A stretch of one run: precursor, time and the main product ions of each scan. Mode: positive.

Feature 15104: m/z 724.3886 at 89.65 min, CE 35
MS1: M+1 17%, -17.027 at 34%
387.425 100
369.316 99
405.348 90
705.547 82
706.580 76
599.539 43
477.440 42
680.125 36
665.568 36
423.334 36
567.168 35
459.320 32
664.510 29
351.237 26
374.399 26
550.408 25
519.744 25
687.763 24

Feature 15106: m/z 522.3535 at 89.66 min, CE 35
184.065 100
504.448 71
503.744 15
463.401 4
300.859 3
496.546 2
461.953 2
490.966 2
505.340 2
380.413 2

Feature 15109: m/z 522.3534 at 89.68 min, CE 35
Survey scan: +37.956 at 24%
184.096 100
504.548 75
503.780 10
385.475 2
479.458 2
478.567 2

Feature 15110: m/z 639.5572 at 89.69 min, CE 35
621.482 100
389.242 48
371.385 30
611.451 28
622.382 27
406.947 26
620.789 17
579.500 15
543.417 13
386.794 10
603.072 10
369.296 10
600.342 10
607.630 9
562.772 9
506.722 9
339.214 9
581.587 9

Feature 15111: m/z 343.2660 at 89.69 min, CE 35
325.284 100
307.228 8
108.988 4
249.144 4
301.291 4
137.066 3
283.333 3
175.022 3
151.094 2
297.251 2
246.935 2
313.015 2

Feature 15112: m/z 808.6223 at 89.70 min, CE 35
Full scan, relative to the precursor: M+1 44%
497.456 100
496.465 48
498.518 30
420.502 14
313.244 11
419.234 8
314.330 7
792.268 4
421.452 4
480.362 2
438.225 2

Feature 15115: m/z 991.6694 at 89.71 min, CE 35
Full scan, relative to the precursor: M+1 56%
497.456 100
496.414 95
479.470 53
478.438 34
498.478 15
600.324 11
510.390 8
480.412 6
599.410 6
511.577 5
975.579 4
881.604 4
420.087 3
947.392 3
531.355 3
553.772 2

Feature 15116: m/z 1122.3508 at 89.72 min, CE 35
990.160 100
890.271 56
991.155 43
778.113 26
878.079 23
765.973 14
666.252 10
983.896 8
1104.520 7
912.810 7
946.362 6
1105.435 6
891.175 6
805.290 5
563.460 5
758.230 5
577.478 4
672.833 4

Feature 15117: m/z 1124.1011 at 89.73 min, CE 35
979.576 100
419.235 91
781.491 85
1106.086 82
1000.127 82
1087.623 57
665.681 56
1105.249 56
910.238 51
851.617 51
991.214 46
794.723 42
579.620 38
465.185 28
1079.713 25
1025.401 25
817.221 24
880.163 24

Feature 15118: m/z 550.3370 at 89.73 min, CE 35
532.377 100
494.318 46
531.626 37
533.018 24
490.379 23
504.143 21
514.420 20
449.334 17
526.844 15
475.384 14
336.754 14
364.875 13
335.287 13
461.453 11
325.052 11
227.174 11
367.278 10
447.403 9

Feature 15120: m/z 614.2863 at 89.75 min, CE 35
595.457 100
596.632 42
397.310 28
553.227 26
597.619 16
569.408 15
509.153 14
578.172 13
479.251 12
335.209 12
554.690 11
525.516 11
577.499 11
309.965 10
564.686 10
557.505 10
504.762 10
307.357 10

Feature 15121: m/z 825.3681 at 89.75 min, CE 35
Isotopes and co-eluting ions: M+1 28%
271.138 100
693.250 66
512.456 24
807.185 7
513.601 6
495.282 6
778.862 5
313.229 4
691.641 4
790.800 4
517.441 3
510.751 3
683.394 3
403.044 3
764.445 3
793.539 3
643.489 3
527.605 3

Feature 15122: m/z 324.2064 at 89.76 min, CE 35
268.160 100
212.138 4

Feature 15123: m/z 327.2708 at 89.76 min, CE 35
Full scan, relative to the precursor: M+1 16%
310.309 100
309.368 30
282.322 7
292.299 7
250.228 6
249.208 5
214.055 5
228.129 5
269.184 5
300.260 4
213.138 4
129.128 4
142.990 3
131.023 3
227.167 3
109.117 3
281.245 2
144.055 2

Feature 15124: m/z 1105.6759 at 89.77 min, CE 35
1051.780 100
642.261 95
915.272 93
684.971 71
835.452 69
1028.435 51
1009.368 50
737.478 48
1006.741 47
969.602 46
497.536 45
790.766 42
347.114 42
1085.879 39
1001.695 37
843.372 35
774.667 33
498.688 28

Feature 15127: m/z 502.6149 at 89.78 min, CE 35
484.457 100
485.410 33
321.356 22
215.022 19
405.478 17
475.517 16
331.235 15
445.488 15
466.465 12
471.177 11
435.172 11
177.189 10
338.059 10
342.398 10
439.196 9
453.205 9
428.510 9
487.162 8

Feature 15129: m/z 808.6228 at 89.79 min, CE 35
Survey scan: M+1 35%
497.469 100
496.500 84
498.412 34
313.305 11
314.259 9
792.462 7
791.689 6
724.350 4
639.440 2
793.497 2
752.772 2
479.312 2

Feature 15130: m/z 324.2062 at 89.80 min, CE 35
268.171 100
212.054 3

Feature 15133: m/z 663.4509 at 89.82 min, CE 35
607.495 100
551.355 58
645.312 15
491.400 12
495.324 6
606.801 5
645.931 5
413.069 3
419.305 3
417.340 3
466.427 2
501.457 2
619.576 2
375.367 2
497.719 2
587.828 2
551.993 2
603.404 2

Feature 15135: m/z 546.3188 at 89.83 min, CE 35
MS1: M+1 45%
528.280 100
485.344 59
405.326 41
503.366 22
380.396 8
362.337 5
448.542 3
319.339 3
293.276 3
529.387 3
374.423 2
486.318 2

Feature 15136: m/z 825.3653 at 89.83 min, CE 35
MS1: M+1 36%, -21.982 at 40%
271.157 100
693.309 62
512.400 29
513.339 11
807.636 8
675.547 8
771.485 7
531.053 6
806.690 6
313.312 5
788.830 5
573.485 5
511.454 4
337.252 4
355.349 3
767.006 3
713.388 3
674.438 3

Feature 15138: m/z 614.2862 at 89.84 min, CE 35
595.463 100
596.601 38
553.716 23
578.288 22
582.356 19
277.145 18
540.414 17
581.494 16
485.293 15
396.799 15
577.282 15
597.558 15
466.936 14
528.402 12
522.303 11
569.557 11
520.787 11
555.430 11

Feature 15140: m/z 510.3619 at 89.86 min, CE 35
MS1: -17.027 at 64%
479.179 100
492.015 95
493.090 83
410.479 33
257.167 30
474.696 30
425.322 24
478.196 24
442.744 23
344.270 23
472.678 22
411.353 21
450.408 19
322.389 18
449.330 18
466.454 17
461.297 17
447.257 16

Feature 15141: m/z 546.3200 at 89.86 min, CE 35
528.272 100
485.331 52
405.424 38
503.285 24
362.339 8
380.288 6
319.349 4
529.409 3
486.352 3
331.404 3

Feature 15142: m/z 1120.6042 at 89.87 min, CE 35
990.236 100
1075.974 45
1032.589 38
931.694 32
970.230 28
474.265 27
1009.692 26
985.557 19
1101.689 17
903.456 16
1061.312 15
868.755 14
957.537 10
582.300 10
485.344 9
685.571 9
508.613 8
1065.677 7

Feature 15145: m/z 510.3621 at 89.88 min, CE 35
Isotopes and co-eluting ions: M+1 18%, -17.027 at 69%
492.319 100
451.424 39
478.563 29
332.786 28
479.369 27
500.746 25
461.388 18
464.275 18
226.877 17
342.181 16
475.158 15
440.288 14
441.187 14
493.187 14
303.837 13
318.327 13
452.218 12
443.085 11

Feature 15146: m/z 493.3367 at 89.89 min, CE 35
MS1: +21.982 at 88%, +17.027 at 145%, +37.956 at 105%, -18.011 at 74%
475.423 100
457.529 39
419.203 36
474.457 31
293.243 30
405.178 30
433.354 28
476.214 27
447.050 25
461.507 24
465.386 23
377.319 20
435.261 20
431.337 18
417.730 15
213.077 14
437.389 13
307.225 13

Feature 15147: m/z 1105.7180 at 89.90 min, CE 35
563.443 100
681.793 81
1043.753 75
975.354 74
719.577 59
594.463 56
971.340 54
1049.737 53
1086.725 42
873.933 41
809.811 37
797.208 32
957.574 27
539.293 23
1062.142 22
859.668 19
909.087 17
375.437 16

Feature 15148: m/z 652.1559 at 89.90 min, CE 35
271.063 100
519.153 54
520.245 18
272.160 14
565.142 8
633.492 7
433.176 4
566.192 3
634.548 3
475.239 3
403.213 2

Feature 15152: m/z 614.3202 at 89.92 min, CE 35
595.506 100
596.502 87
597.301 35
463.209 19
578.385 18
583.606 16
467.460 16
577.499 16
525.977 16
485.445 15
441.397 15
579.403 14
568.078 14
396.941 14
305.323 13
521.492 12
570.614 12
327.298 12

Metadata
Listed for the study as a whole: Petroselinum crispum, blank sample
Acquired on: LTQ-FT (Thermo Fisher Scientific)
This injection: treatment: cultivation shelf grown; tissue: shoot; organism: Petroselinum crispum; cultivar: Paramount
Title: LC-MS analysis of parsley
Repository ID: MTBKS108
